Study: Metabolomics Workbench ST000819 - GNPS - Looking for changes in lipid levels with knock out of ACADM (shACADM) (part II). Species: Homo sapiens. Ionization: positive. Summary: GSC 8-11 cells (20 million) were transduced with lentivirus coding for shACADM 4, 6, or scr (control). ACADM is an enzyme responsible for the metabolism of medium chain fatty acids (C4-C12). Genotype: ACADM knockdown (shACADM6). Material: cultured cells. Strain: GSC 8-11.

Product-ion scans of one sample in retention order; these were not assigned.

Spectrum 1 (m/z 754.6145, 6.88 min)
VERY STRONG (over 60%): 364.292 613.544 736.610
STRONG (25 to 60%): 363.288 365.295 390.275 391.280 392.282 574.553
MEDIUM (5 to 25%): 262.254 487.304 488.298 556.546 612.543

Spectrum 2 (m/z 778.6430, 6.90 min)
VERY STRONG (over 60%): 720.588
MEDIUM (5 to 25%): 184.073 414.308 415.313 637.551
WEAK (up to 5%): 413.303

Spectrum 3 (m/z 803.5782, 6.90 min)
VERY STRONG (over 60%): 745.591 803.581
MEDIUM (5 to 25%): 184.073 390.289 413.305 414.307 662.558 744.587
WEAK (up to 5%): 388.293 391.279

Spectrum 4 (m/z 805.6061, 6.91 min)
VERY STRONG (over 60%): 747.605
MEDIUM (5 to 25%): 184.072 520.302 589.554 746.603 788.577
WEAK (up to 5%): 102.055

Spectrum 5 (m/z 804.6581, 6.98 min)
VERY STRONG (over 60%): 746.605
MEDIUM (5 to 25%): 184.074 804.655

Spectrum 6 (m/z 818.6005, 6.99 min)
VERY STRONG (over 60%): 633.581 818.597
MEDIUM (5 to 25%): 184.074 760.582

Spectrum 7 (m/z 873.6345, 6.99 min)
VERY STRONG (over 60%): 657.580 815.624
MEDIUM (5 to 25%): 184.074 814.618 856.600
WEAK (up to 5%): 772.622 786.606

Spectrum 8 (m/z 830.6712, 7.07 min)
VERY STRONG (over 60%): 772.619
MEDIUM (5 to 25%): 184.072
WEAK (up to 5%): 645.586

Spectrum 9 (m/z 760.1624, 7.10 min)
VERY STRONG (over 60%): 184.073
WEAK (up to 5%): 185.075 619.550

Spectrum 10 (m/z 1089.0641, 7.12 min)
VERY STRONG (over 60%): 537.537
STRONG (25 to 60%): 1089.065
MEDIUM (5 to 25%): 534.526 552.534 788.619 789.627
WEAK (up to 5%): 264.265 790.609

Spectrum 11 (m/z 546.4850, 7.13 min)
VERY STRONG (over 60%): 74.099 262.251
MEDIUM (5 to 25%): 280.277 473.399 529.385

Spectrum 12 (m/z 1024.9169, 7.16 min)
VERY STRONG (over 60%): 534.529 552.533
STRONG (25 to 60%): 788.597 788.628 789.591 838.622
MEDIUM (5 to 25%): 534.506 753.576 770.543 789.609 789.639 790.610 810.587 838.659

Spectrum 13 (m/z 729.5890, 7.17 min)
VERY STRONG (over 60%): 339.290 340.293 588.543
STRONG (25 to 60%): 365.304 366.309 390.278 391.281
MEDIUM (5 to 25%): 364.262 365.265 462.297 463.301 587.540 711.551
WEAK (up to 5%): 338.276

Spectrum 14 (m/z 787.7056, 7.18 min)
VERY STRONG (over 60%): 184.073
MEDIUM (5 to 25%): 185.076 186.076
WEAK (up to 5%): 524.368 646.570 769.651

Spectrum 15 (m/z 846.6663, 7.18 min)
VERY STRONG (over 60%): 788.616
MEDIUM (5 to 25%): 184.074 846.664
WEAK (up to 5%): 705.583

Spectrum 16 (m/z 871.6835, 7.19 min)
VERY STRONG (over 60%): 788.615
STRONG (25 to 60%): 686.615
MEDIUM (5 to 25%): 184.074
WEAK (up to 5%): 813.627

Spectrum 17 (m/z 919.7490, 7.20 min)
VERY STRONG (over 60%): 788.614 919.744
MEDIUM (5 to 25%): 184.073

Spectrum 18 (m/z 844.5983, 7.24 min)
VERY STRONG (over 60%): 659.594 844.602
MEDIUM (5 to 25%): 682.635 784.516 786.606
WEAK (up to 5%): 646.607 664.623

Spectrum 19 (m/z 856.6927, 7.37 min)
VERY STRONG (over 60%): 798.636
MEDIUM (5 to 25%): 184.073

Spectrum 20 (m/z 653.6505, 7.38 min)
VERY STRONG (over 60%): 653.653
STRONG (25 to 60%): 88.114 548.540
MEDIUM (5 to 25%): 264.266 566.552
WEAK (up to 5%): 282.279 530.518

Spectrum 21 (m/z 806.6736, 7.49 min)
VERY STRONG (over 60%): 665.584 748.618
STRONG (25 to 60%): 417.334
MEDIUM (5 to 25%): 143.153 184.072 390.276 663.453
WEAK (up to 5%): 391.318

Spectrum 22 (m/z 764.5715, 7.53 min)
VERY STRONG (over 60%): 764.569
MEDIUM (5 to 25%): 102.129 607.389 663.452
WEAK (up to 5%): 101.109 184.074 495.266 551.327 579.532

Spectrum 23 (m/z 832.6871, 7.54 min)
VERY STRONG (over 60%): 774.636
STRONG (25 to 60%): 832.686
MEDIUM (5 to 25%): 184.072

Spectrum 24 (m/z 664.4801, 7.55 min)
VERY STRONG (over 60%): 552.331 608.393
STRONG (25 to 60%): 496.269
MEDIUM (5 to 25%): 439.201 440.206 495.266 551.328 607.388
WEAK (up to 5%): 383.140 384.144

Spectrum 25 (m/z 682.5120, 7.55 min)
VERY STRONG (over 60%): 665.458
STRONG (25 to 60%): 609.397
MEDIUM (5 to 25%): 496.269 497.271 552.332 553.334 608.392
WEAK (up to 5%): 664.453

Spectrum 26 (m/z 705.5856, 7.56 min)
VERY STRONG (over 60%): 313.274 314.277
STRONG (25 to 60%): 392.292 393.296 564.543
MEDIUM (5 to 25%): 308.302 342.310 436.280 437.287 687.552
WEAK (up to 5%): 294.312 307.298 341.305 563.542

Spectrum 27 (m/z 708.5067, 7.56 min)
VERY STRONG (over 60%): 708.510
STRONG (25 to 60%): 567.560 663.453
MEDIUM (5 to 25%): 495.265 551.327 607.385
WEAK (up to 5%): 565.548 566.556

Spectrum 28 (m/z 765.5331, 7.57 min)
VERY STRONG (over 60%): 102.129 664.457
STRONG (25 to 60%): 608.398
MEDIUM (5 to 25%): 103.087 103.133 184.072 495.261 496.267 551.334 552.336 566.553 580.535 663.457 707.580

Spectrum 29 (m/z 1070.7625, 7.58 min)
VERY STRONG (over 60%): 663.453
STRONG (25 to 60%): 680.479 1070.753
MEDIUM (5 to 25%): 607.390

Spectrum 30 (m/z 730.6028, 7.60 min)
VERY STRONG (over 60%): 339.289 392.292
STRONG (25 to 60%): 367.321 589.554
MEDIUM (5 to 25%): 307.299 364.261 462.298 712.562
WEAK (up to 5%): 294.316 341.306

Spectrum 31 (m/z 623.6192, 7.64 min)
VERY STRONG (over 60%): 623.617
MEDIUM (5 to 25%): 59.065 565.564
WEAK (up to 5%): 282.278 310.310 621.624

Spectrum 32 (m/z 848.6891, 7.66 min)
VERY STRONG (over 60%): 790.627
MEDIUM (5 to 25%): 184.074 663.618 707.593
WEAK (up to 5%): 789.573

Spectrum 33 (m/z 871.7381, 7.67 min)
VERY STRONG (over 60%): 813.679
MEDIUM (5 to 25%): 184.073 871.731
WEAK (up to 5%): 686.610

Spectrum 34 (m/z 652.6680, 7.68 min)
VERY STRONG (over 60%): 652.669
MEDIUM (5 to 25%): 88.113 565.567
WEAK (up to 5%): 59.063 281.294 282.282 309.316 310.314 327.333 617.535 650.588

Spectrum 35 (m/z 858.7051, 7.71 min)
VERY STRONG (over 60%): 800.653
STRONG (25 to 60%): 858.701
MEDIUM (5 to 25%): 184.072

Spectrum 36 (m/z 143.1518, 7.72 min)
VERY STRONG (over 60%): 143.154
MEDIUM (5 to 25%): 59.064 84.083 101.109 102.095
WEAK (up to 5%): 55.058 60.047 70.064 101.074

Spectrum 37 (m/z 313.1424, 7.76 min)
VERY STRONG (over 60%): 91.057 149.023
STRONG (25 to 60%): 205.084 295.189 313.143
MEDIUM (5 to 25%): 59.062 170.122 184.101 239.064 278.215 296.232
WEAK (up to 5%): 81.069 226.987 257.248

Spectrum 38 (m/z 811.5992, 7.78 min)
VERY STRONG (over 60%): 793.673
STRONG (25 to 60%): 631.620
MEDIUM (5 to 25%): 264.268 265.272 613.612 628.600 630.618 649.633 752.591

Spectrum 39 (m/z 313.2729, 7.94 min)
VERY STRONG (over 60%): 313.275
STRONG (25 to 60%): 91.056 149.023
MEDIUM (5 to 25%): 205.087 296.226
WEAK (up to 5%): 65.045 69.069 88.117 95.085 109.103 239.233 252.999 257.242 260.214

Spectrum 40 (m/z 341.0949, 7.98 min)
VERY STRONG (over 60%): 341.092
MEDIUM (5 to 25%): 229.043 251.055
WEAK (up to 5%): 59.063 88.116 95.085 132.140 152.060 156.067 165.066 165.074 228.089 240.128 247.042

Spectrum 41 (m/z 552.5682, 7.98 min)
VERY STRONG (over 60%): 552.570
MEDIUM (5 to 25%): 264.268 268.299 284.297 534.524 534.562
WEAK (up to 5%): 282.276 286.315 370.357 429.373 535.484

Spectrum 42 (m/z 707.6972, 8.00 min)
VERY STRONG (over 60%): 707.695
MEDIUM (5 to 25%): 88.113 184.072 592.555 602.592 620.592
WEAK (up to 5%): 59.063 185.078 566.552 584.563 584.588 608.593 628.580 634.594

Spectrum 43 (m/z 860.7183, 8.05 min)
VERY STRONG (over 60%): 802.664
MEDIUM (5 to 25%): 184.070 675.625
WEAK (up to 5%): 719.631 759.602

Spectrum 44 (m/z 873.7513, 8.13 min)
VERY STRONG (over 60%): 815.698
MEDIUM (5 to 25%): 184.073 873.750

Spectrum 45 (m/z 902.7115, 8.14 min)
VERY STRONG (over 60%): 902.700
STRONG (25 to 60%): 815.696 844.678
MEDIUM (5 to 25%): 184.072
WEAK (up to 5%): 761.648 843.618

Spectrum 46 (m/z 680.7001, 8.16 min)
VERY STRONG (over 60%): 680.697
MEDIUM (5 to 25%): 88.114 593.594 663.450
WEAK (up to 5%): 59.065 309.327 310.310 327.333 439.198 495.268 551.323 607.385 678.537

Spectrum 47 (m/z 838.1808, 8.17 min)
VERY STRONG (over 60%): 654.615 778.606
STRONG (25 to 60%): 779.611 838.183
MEDIUM (5 to 25%): 653.560 655.619

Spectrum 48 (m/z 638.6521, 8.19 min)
VERY STRONG (over 60%): 593.595
STRONG (25 to 60%): 638.654
MEDIUM (5 to 25%): 309.328 310.309 327.337 341.302 523.469 603.532 620.603
WEAK (up to 5%): 337.269 339.287

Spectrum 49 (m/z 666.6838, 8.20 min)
VERY STRONG (over 60%): 631.556 648.626 649.561
STRONG (25 to 60%): 59.063 342.308 364.292 593.599
MEDIUM (5 to 25%): 74.098 290.256 341.302 343.312 363.289 365.296 551.500

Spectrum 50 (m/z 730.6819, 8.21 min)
VERY STRONG (over 60%): 730.677
MEDIUM (5 to 25%): 59.064 184.075 339.291
WEAK (up to 5%): 364.255 367.322 392.284 392.299 462.297 589.556 615.558 632.618 654.628 712.576

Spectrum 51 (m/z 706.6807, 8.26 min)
VERY STRONG (over 60%): 706.675
MEDIUM (5 to 25%): 59.064
WEAK (up to 5%): 184.074 565.547 591.541 630.617 648.627 648.646

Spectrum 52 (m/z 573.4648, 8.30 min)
VERY STRONG (over 60%): 538.527 556.534
STRONG (25 to 60%): 313.273 314.278 573.466
MEDIUM (5 to 25%): 59.064
WEAK (up to 5%): 285.240

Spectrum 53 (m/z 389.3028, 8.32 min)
VERY STRONG (over 60%): 389.304
STRONG (25 to 60%): 372.317
MEDIUM (5 to 25%): 88.113 129.050 130.058 256.230 372.180 372.233
WEAK (up to 5%): 69.076 95.088 101.063 111.038 147.066 259.193

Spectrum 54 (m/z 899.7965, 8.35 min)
VERY STRONG (over 60%): 899.800
STRONG (25 to 60%): 794.684 812.691
MEDIUM (5 to 25%): 88.114 632.629 714.645 812.620
WEAK (up to 5%): 264.266 616.633 644.603 645.546 671.613 758.615 812.660

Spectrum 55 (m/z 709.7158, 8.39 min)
VERY STRONG (over 60%): 709.711
MEDIUM (5 to 25%): 88.114 604.600 622.610
WEAK (up to 5%): 59.063 264.269 586.587 632.624 650.646

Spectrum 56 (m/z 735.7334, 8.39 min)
VERY STRONG (over 60%): 735.730
STRONG (25 to 60%): 88.114 630.615
MEDIUM (5 to 25%): 648.627
WEAK (up to 5%): 264.269 612.606

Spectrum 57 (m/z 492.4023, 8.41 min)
VERY STRONG (over 60%): 102.129 475.296
STRONG (25 to 60%): 363.169
MEDIUM (5 to 25%): 251.050 307.110 325.227 391.278 397.093 419.230 419.244 475.408
WEAK (up to 5%): 88.113 149.022 207.097

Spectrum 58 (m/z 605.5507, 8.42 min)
VERY STRONG (over 60%): 264.268 265.272
STRONG (25 to 60%): 587.591
MEDIUM (5 to 25%): 252.268 253.271 282.278 283.279 575.591
WEAK (up to 5%): 341.358

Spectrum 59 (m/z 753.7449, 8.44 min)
VERY STRONG (over 60%): 132.139 671.609 753.742
MEDIUM (5 to 25%): 632.619 670.604 671.560
WEAK (up to 5%): 361.268 650.651

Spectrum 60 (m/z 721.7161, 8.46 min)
VERY STRONG (over 60%): 721.717
STRONG (25 to 60%): 604.601 630.615
MEDIUM (5 to 25%): 74.099 264.268 586.589 606.548 622.616 648.622
WEAK (up to 5%): 59.064 580.548 612.610 661.516 704.549
